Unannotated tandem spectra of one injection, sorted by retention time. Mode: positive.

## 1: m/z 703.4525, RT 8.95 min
# M/Z	Int.
176.9710	58
194.9833	999
196.9854	47
226.9332	65
509.4526	155
510.4543	86
703.4496	125

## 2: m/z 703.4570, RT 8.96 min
# M/Z	Int.
158.9404	53
194.9832	999
195.9844	45
226.9352	107
509.4542	165
510.4587	85
531.4368	51
703.4518	134

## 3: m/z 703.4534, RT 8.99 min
# M/Z	Int.
158.9407	116
194.9838	999
195.9867	67
226.9372	75
509.4555	171
510.4530	79
531.4323	42
703.4540	163

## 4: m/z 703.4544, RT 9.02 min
# M/Z	Int.
158.9392	52
194.9831	999
195.9867	51
509.4543	185
510.4574	80
703.4471	127

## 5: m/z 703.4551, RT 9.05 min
# M/Z	Int.
158.9415	53
194.9832	999
195.9865	46
226.9347	86
509.4539	195
510.4557	77
703.4548	148

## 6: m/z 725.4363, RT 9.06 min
# M/Z	Int.
176.9724	48
194.9850	407
198.9550	739
216.9674	94
226.9352	122
461.2213	61
483.2134	96
497.2234	82
535.4669	76
537.4833	63
685.4379	349
686.4400	159
687.4475	52
725.4370	999

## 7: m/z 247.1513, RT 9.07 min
# M/Z	Int.
107.0312	75
124.0599	999
125.0624	58
148.0626	288
165.0910	105

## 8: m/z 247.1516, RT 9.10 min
# M/Z	Int.
107.0311	101
124.0599	999
125.0609	65
148.0621	249
165.0905	91

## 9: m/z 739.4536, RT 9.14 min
# M/Z	Int.
198.9550	767
216.9684	118
287.1827	44
475.2406	82
497.2208	54
739.4520	999

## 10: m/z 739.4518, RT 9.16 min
# M/Z	Int.
198.9552	789
199.9588	48
216.9676	128
287.1841	76
423.1812	48
475.2379	105
497.2213	97
739.4523	999

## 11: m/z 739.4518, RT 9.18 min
# M/Z	Int.
198.9553	706
216.9684	84
287.1838	39
423.1829	41
475.2395	80
497.2228	79
739.4515	999

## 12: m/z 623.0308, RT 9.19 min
# M/Z	Int.
289.9315	70
331.9453	111
351.9520	76
393.9641	217
413.9703	130
415.9653	151
455.9811	134
457.9785	74
475.9890	188
477.9850	375
540.0037	999
541.0037	89
558.0154	371
623.0304	897

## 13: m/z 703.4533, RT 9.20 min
# M/Z	Int.
194.9833	999
509.4532	167
510.4547	67
531.4324	45
703.4544	125

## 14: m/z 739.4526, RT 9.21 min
# M/Z	Int.
198.9556	952
199.9584	41
216.9670	126
287.1839	67
423.1857	47
475.2406	81
497.2210	75
739.4515	999

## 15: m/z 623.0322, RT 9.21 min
# M/Z	Int.
289.9313	96
331.9426	155
333.9378	64
351.9507	75
393.9630	240
413.9736	179
415.9654	143
455.9824	176
475.9896	246
477.9840	415
540.0026	999
541.0083	121
558.0145	326
623.0335	958

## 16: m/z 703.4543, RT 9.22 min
# M/Z	Int.
194.9833	999
195.9875	43
226.9350	84
509.4523	166
510.4566	84
703.4546	140

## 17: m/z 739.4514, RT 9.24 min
# M/Z	Int.
198.9553	667
199.9583	27
216.9679	75
226.9347	29
287.1837	40
423.1824	33
475.2417	63
497.2229	67
739.4516	999

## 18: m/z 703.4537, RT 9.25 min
# M/Z	Int.
158.9405	93
194.9834	999
226.9342	343
509.4537	230
510.4583	67
531.4355	40
703.4547	113

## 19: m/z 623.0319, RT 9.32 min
# M/Z	Int.
289.9304	66
331.9463	114
351.9510	73
393.9632	246
413.9706	147
415.9676	120
455.9822	166
457.9791	77
475.9896	174
477.9849	405
540.0043	999
541.0092	80
558.0149	342
623.0316	891

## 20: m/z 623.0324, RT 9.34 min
# M/Z	Int.
289.9315	71
331.9444	149
351.9508	91
353.9476	64
393.9633	212
413.9707	172
415.9659	126
455.9824	220
475.9901	218
477.9860	398
540.0043	999
541.0061	92
558.0160	384
623.0311	832

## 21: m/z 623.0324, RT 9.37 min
# M/Z	Int.
269.9229	52
289.9313	72
331.9438	135
351.9515	105
393.9636	208
413.9711	153
415.9673	127
455.9834	216
475.9898	220
477.9864	356
540.0045	999
541.0057	115
558.0143	311
623.0327	878

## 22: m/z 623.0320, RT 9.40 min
# M/Z	Int.
289.9309	55
331.9442	125
351.9525	82
393.9636	280
413.9704	160
415.9679	134
455.9832	211
457.9781	75
475.9885	234
477.9863	371
540.0047	999
541.0062	92
558.0153	323
623.0314	795

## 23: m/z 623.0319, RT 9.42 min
# M/Z	Int.
289.9308	89
331.9442	142
351.9531	92
393.9636	265
413.9716	167
415.9674	157
455.9833	212
457.9792	80
475.9904	250
477.9856	388
540.0037	999
541.0065	93
558.0154	333
623.0311	806

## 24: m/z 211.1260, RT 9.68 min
# M/Z	Int.
70.0300	507
86.0640	386
98.0287	676
111.9989	144
114.0617	383
122.9949	145
130.9748	210
138.1012	659
149.9203	195
154.0502	922
155.1300	244
164.9635	176
183.1282	371
211.1251	999

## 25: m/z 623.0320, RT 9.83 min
# M/Z	Int.
289.9311	69
331.9442	132
351.9517	91
393.9640	244
413.9706	160
415.9670	137
455.9835	223
457.9807	64
475.9895	208
477.9847	393
540.0037	999
541.0064	97
558.0153	353
623.0317	874

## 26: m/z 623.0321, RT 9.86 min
# M/Z	Int.
289.9307	70
331.9438	133
351.9503	88
393.9636	243
413.9705	152
415.9666	157
455.9833	213
457.9786	65
475.9898	223
477.9855	401
540.0041	999
541.0067	88
558.0156	348
623.0314	858

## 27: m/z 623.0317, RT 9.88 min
# M/Z	Int.
289.9300	64
331.9441	121
351.9512	89
393.9635	227
413.9714	143
415.9659	150
455.9818	210
457.9799	69
475.9897	215
477.9855	394
540.0040	999
541.0062	98
558.0150	323
623.0312	902

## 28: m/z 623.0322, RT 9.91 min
# M/Z	Int.
289.9308	74
331.9441	126
351.9512	87
393.9646	239
413.9714	153
415.9669	138
455.9842	186
457.9788	59
475.9901	224
477.9864	379
540.0040	999
541.0089	82
558.0159	325
623.0314	824

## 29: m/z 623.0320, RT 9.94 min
# M/Z	Int.
289.9310	67
331.9438	135
351.9513	86
393.9633	263
413.9713	152
415.9658	152
455.9828	206
457.9800	59
475.9900	239
477.9854	396
540.0042	999
541.0057	84
558.0148	335
623.0313	845

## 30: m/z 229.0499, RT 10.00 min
# M/Z	Int.
104.9830	237
106.9791	276
116.9850	477
122.9965	451
124.9932	953
134.9974	999
136.9924	482
149.0151	152
153.0087	192
155.0055	428
161.0170	267
173.0181	273
181.0766	132
209.0419	386

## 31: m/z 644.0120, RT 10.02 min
# M/Z	Int.
211.1313	88
376.9707	52
622.0325	177
644.0106	999

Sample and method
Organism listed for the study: Skin microbe isolates
Acquired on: impact HD
Preparation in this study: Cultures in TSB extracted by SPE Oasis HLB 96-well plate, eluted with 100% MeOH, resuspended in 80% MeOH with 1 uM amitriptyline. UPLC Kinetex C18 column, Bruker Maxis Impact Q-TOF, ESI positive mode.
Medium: TSB
Setting: human skin isolate
Extract: SPE HLB, 100% MeOH elution
Material: culture extract of skin isolate
Study: Human Skin Microbiome Isolates
Keywords: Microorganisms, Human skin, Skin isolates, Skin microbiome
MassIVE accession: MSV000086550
